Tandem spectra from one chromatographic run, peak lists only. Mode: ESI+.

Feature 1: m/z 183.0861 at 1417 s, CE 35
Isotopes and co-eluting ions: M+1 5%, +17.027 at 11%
"mass/charge","Intensity"
"68.9549","27"
"98.9826","19"
"111.0231","23"
"129.0007","82"
"137.0354","71"
"142.0426","67"
"146.9425","424"
"165.0443","999"

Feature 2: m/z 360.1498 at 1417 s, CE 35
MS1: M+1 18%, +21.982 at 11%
"mass/charge","Intensity"
"128.9659","24"
"140.1600","26"
"145.0160","23"
"179.1936","119"
"180.0191","171"
"196.8706","56"
"198.1487","192"
"229.1385","68"
"230.0917","34"
"246.8781","24"
"271.1339","37"
"274.3104","29"
"288.9141","71"
"300.9072","42"
"306.7440","88"
"316.2326","45"
"322.8524","30"
"324.0894","106"
"324.8314","483"
"341.3701","999"
"342.3797","256"
"343.0302","246"

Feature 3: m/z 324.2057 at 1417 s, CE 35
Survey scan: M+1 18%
"mass/charge","Intensity"
"212.1077","29"
"268.1711","999"
"279.1337","14"
"306.0412","11"

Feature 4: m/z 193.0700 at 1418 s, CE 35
"mass/charge","Intensity"
"87.0009","19"
"94.9525","14"
"105.0219","16"
"116.9856","24"
"118.9519","14"
"121.9816","11"
"123.0591","23"
"128.9071","50"
"135.0562","40"
"137.0211","34"
"139.0109","28"
"146.9286","999"
"147.9953","19"
"149.0244","32"
"150.9061","48"
"156.9820","449"
"161.0735","14"
"163.0176","68"
"164.0340","36"
"164.9049","166"
"169.9761","18"
"175.0080","467"

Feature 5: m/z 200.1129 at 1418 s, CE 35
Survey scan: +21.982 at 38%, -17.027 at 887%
"mass/charge","Intensity"
"68.9563","120"
"82.9354","115"
"83.8831","73"
"85.8822","103"
"87.0571","63"
"88.1222","57"
"94.9462","97"
"98.0203","152"
"111.8985","76"
"121.8706","128"
"125.1359","63"
"146.0583","54"
"153.0956","52"
"154.0306","118"
"155.1847","104"
"158.9451","678"
"164.1759","174"
"170.0036","89"
"172.1997","104"
"176.7827","121"
"182.0191","999"
"183.0139","755"

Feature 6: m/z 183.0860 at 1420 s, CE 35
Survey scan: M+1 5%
"mass/charge","Intensity"
"68.9755","26"
"98.9684","26"
"110.9855","22"
"129.0587","79"
"137.0159","70"
"141.9520","80"
"146.9921","444"
"164.9780","999"

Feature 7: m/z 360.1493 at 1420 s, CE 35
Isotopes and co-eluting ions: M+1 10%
"mass/charge","Intensity"
"110.9529","99"
"179.1184","107"
"180.0977","314"
"197.0336","72"
"198.1219","137"
"212.2334","108"
"229.8915","72"
"234.0849","51"
"259.2082","88"
"260.0433","50"
"260.8517","69"
"270.2672","46"
"274.1973","166"
"275.9948","62"
"283.7017","60"
"288.8482","228"
"296.8013","68"
"313.8704","52"
"315.7453","162"
"324.7172","672"
"334.3303","110"
"341.3933","999"

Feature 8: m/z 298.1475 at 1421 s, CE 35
"mass/charge","Intensity"
"96.9474","51"
"101.0192","420"
"119.0822","243"
"148.9903","39"
"162.9196","86"
"178.9767","46"
"199.9424","37"
"215.1649","73"
"221.8809","49"
"240.2731","37"
"244.9081","599"
"252.0439","88"
"253.1471","143"
"263.1402","999"
"270.1618","73"
"271.3111","63"
"279.2573","254"
"280.2257","847"
"280.9595","288"
"282.0762","766"
"284.0681","61"
"289.1295","155"

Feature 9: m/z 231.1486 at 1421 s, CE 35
"mass/charge","Intensity"
"70.9642","177"
"114.9854","39"
"125.0751","87"
"126.9623","38"
"133.0930","10"
"142.9713","999"
"147.0049","10"
"170.9797","121"
"185.0830","16"
"189.0902","16"
"189.9160","28"
"194.9639","15"
"203.1236","24"
"213.1192","120"

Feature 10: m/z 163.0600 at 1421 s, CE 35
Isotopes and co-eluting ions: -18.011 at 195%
"mass/charge","Intensity"
"60.9474","16"
"77.0592","14"
"83.0687","15"
"85.0690","25"
"87.0509","14"
"88.9681","75"
"99.0550","14"
"101.0565","28"
"102.9269","222"
"106.9122","259"
"114.9106","18"
"116.9885","707"
"118.9466","42"
"121.0155","386"
"126.9082","134"
"130.9991","46"
"134.9549","356"
"145.0188","999"
"146.1272","30"
"151.0924","18"

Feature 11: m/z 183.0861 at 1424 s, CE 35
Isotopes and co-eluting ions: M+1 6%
"mass/charge","Intensity"
"68.9586","28"
"98.9970","19"
"111.0332","27"
"129.0599","75"
"136.9933","73"
"141.9767","68"
"146.9464","393"
"165.0172","999"

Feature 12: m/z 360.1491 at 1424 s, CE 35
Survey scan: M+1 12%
"mass/charge","Intensity"
"111.0447","51"
"112.0021","73"
"150.1843","72"
"178.8977","95"
"180.1434","238"
"183.0384","50"
"184.1972","42"
"193.0096","38"
"197.1577","300"
"198.1421","178"
"261.2848","41"
"273.1554","52"
"274.2242","90"
"276.8263","42"
"296.8756","40"
"301.2716","40"
"315.0357","41"
"316.0527","281"
"324.6730","458"
"341.3637","999"
"342.2747","685"
"343.0558","359"

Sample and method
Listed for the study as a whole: Petroselinum crispum, blank sample
Mass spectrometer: LTQ-FT (Thermo Fisher Scientific)
Run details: organism: Petroselinum crispum; cultivar: Paramount; treatment: greenhouse grown, 15N labeled; tissue: shoot
Data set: LC-MS analysis of parsley
Accession: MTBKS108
